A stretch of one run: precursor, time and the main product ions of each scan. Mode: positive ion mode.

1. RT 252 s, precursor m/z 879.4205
# strong
451.2098
# medium
452.2116; 419.1841
# weak
454.2284; 453.2166; 420.1959

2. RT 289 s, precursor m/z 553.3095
# strong
363.1738; 251.0456; 419.2344
# medium
307.1076; 475.3051; 252.0510; 420.2401
# weak
364.1758; 225.0418; 308.1129

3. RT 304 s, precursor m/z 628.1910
# strong
225.0423; 355.0675; 299.0620; 285.0077; 223.0642
# medium
371.1027; 91.0567; 359.0298; 356.0714; 300.0619

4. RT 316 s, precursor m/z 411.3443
# strong
411.3474
# medium
109.1001
# weak
267.2671; 371.1601; 79.0539; 85.1002; 222.0571; 335.7927; 184.1706; 156.9866

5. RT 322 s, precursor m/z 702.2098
# strong
299.0616; 225.0431; 355.0702; 285.0076
# medium
371.1014; 223.0638; 429.0889; 359.0296; 91.0571; 73.0453

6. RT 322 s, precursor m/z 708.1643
# strong
708.1708
# weak
287.0182; 73.0488; 302.0587; 304.0597; 691.2427; 376.0975; 691.0368; 215.9583; 81.0676

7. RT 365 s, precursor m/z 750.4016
# strong
709.3835
# medium
710.3876; 711.3837; 693.3506
# weak
694.3490; 695.3553; 712.3856; 331.1448; 387.2136; 487.1832

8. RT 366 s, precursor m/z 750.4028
# strong
709.3829
# medium
710.3859; 711.3832; 693.3527
# weak
694.3560; 712.3861; 695.3473; 387.2098; 331.1458; 487.1859

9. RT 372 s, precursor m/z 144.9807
# strong
121.9666
# medium
131.9619; 80.9370
# weak
91.9656; 128.0508

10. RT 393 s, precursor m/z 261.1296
# strong
261.1321
# medium
170.9966; 154.9461; 156.9635; 228.8961; 194.0129
# weak
133.1017; 245.8193; 189.0120; 190.9847

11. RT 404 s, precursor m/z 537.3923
# strong
537.3983
# medium
282.2786
# weak
283.2764; 281.2933; 299.3063; 216.9252; 371.1634; 190.0196; 167.0048; 336.9831

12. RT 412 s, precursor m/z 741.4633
# strong
663.4573; 495.2683; 607.3943; 439.2050
# medium
551.3322; 664.4644; 383.1432; 608.3975; 496.2709; 327.0770

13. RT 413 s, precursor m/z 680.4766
# strong
663.4579; 495.2680; 607.3966
# medium
551.3311; 439.2059; 664.4623; 383.1406; 496.2747; 608.3971; 440.2082

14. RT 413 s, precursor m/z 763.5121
# strong
101.0703; 685.4410; 102.1273
# medium
686.4409
# weak
687.4565; 102.0734; 685.3680; 763.5079

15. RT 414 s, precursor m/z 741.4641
# strong
663.4531; 495.2662; 607.3924; 439.2031; 551.3272
# medium
383.1382; 664.4586; 496.2719; 608.3950; 327.0752

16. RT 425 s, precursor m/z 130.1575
# strong
130.1579
# medium
116.9709; 75.9444
# weak
118.9684

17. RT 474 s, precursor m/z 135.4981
# strong
95.0089; 95.9974; 90.9464; 86.9921; 86.0031
# medium
72.9373; 108.9570; 77.9873; 104.0145; 80.9949

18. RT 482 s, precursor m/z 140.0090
# strong
97.0071
# medium
99.0018; 110.0068; 78.9966; 124.9667; 117.0168; 88.9865
# weak
124.9452; 106.9546; 111.9732

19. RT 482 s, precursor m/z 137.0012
# strong
95.0087; 95.9984; 86.9923
# medium
104.0141; 86.0031; 77.9875; 116.0052
# weak
96.9994; 76.9976; 99.0058

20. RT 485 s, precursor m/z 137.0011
# strong
95.0087; 86.9925; 95.9988
# medium
104.0140; 77.9865; 86.0023
# weak
116.0059; 87.9973; 87.9276; 125.0104

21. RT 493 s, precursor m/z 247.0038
# strong
159.0063; 187.0009; 143.0118
# medium
143.9827; 171.9017; 186.9276; 168.9909; 168.9175; 124.9997; 153.8929

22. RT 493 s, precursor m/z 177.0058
# strong
95.0083
# medium
104.0139; 117.0034; 86.0021; 96.0057; 116.0046; 108.9937; 97.0040; 86.9976; 117.9987

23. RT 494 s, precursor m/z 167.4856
# strong
134.9556; 100.0018; 152.9663
# medium
109.0059; 101.9997; 123.9914; 134.9198; 150.9519; 108.0157; 79.0220

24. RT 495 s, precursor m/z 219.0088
# strong
159.0068
# medium
143.9824; 97.0045; 158.9536
# weak
78.9941; 140.9957; 157.0127; 143.9310; 200.9982; 99.0022

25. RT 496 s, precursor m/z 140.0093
# strong
97.0053; 99.0018; 124.9643; 78.9950
# medium
122.9841; 106.9528; 122.9700; 124.9979; 125.9598; 102.0005

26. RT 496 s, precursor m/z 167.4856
# strong
134.9554; 101.9982
# medium
100.0000; 152.9681; 108.0168; 79.0197; 90.9480; 100.9918; 152.9273; 111.0041

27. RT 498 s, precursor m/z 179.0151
# strong
159.0066
# medium
142.9754; 140.0102; 101.0013; 110.0097
# weak
124.9623; 134.9588; 143.9806; 97.0075; 168.9581

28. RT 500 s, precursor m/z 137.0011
# strong
95.9981; 86.9925; 95.0102
# medium
104.0133; 86.0036; 77.9867; 116.0053; 96.9971; 99.0063; 76.9987

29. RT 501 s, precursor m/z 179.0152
# strong
159.0062
# medium
140.0110; 142.9760; 101.0031; 174.9838; 79.0198; 134.9525
# weak
110.0087; 152.9669; 150.9524

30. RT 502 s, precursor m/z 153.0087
# strong
97.0072
# medium
78.9958; 140.9800; 110.0181; 141.0157; 90.9456; 101.0127; 123.0056; 141.9882
# weak
109.0110

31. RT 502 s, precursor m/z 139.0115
# strong
97.0061; 78.9961
# medium
95.9990; 99.0054; 122.9678; 109.0123; 95.0085; 104.9567; 100.9959; 88.9928

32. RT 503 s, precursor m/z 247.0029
# strong
159.0064; 187.0019; 143.0108; 168.9902
# medium
186.9281; 143.9838; 140.9973; 171.9041; 124.9996; 153.8918

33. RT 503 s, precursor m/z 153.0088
# strong
97.0068; 78.9958
# medium
141.0160; 140.9806; 141.9871; 101.0122; 123.0077; 122.9687; 139.0004; 150.9512

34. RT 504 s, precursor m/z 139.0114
# strong
97.0073
# medium
78.9953; 109.0112; 122.9678; 79.0204; 104.9564; 88.9896; 100.9949
# weak
89.9729; 118.0140

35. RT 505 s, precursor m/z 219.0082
# strong
159.0054
# medium
143.9834; 140.9966; 158.9538; 134.9560; 97.0066
# weak
125.9739; 219.0047; 152.9637; 196.9554

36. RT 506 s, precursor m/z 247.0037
# strong
159.0072
# medium
143.0117; 187.0022; 143.9824; 168.9915; 125.0009; 186.9273; 140.9978; 90.9019; 153.8935

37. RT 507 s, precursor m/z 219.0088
# strong
159.0061
# medium
143.9815; 125.9759; 99.0034; 219.0077; 140.9919; 200.9985; 78.9967
# weak
134.9531; 97.0036

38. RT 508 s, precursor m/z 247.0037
# strong
159.0060; 187.0005; 143.0107; 143.9826; 168.9908
# medium
186.9262; 125.0006; 171.9052; 90.9035; 153.8929

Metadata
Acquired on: Maxis II HD Bruker q-TOF
Run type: standard
Data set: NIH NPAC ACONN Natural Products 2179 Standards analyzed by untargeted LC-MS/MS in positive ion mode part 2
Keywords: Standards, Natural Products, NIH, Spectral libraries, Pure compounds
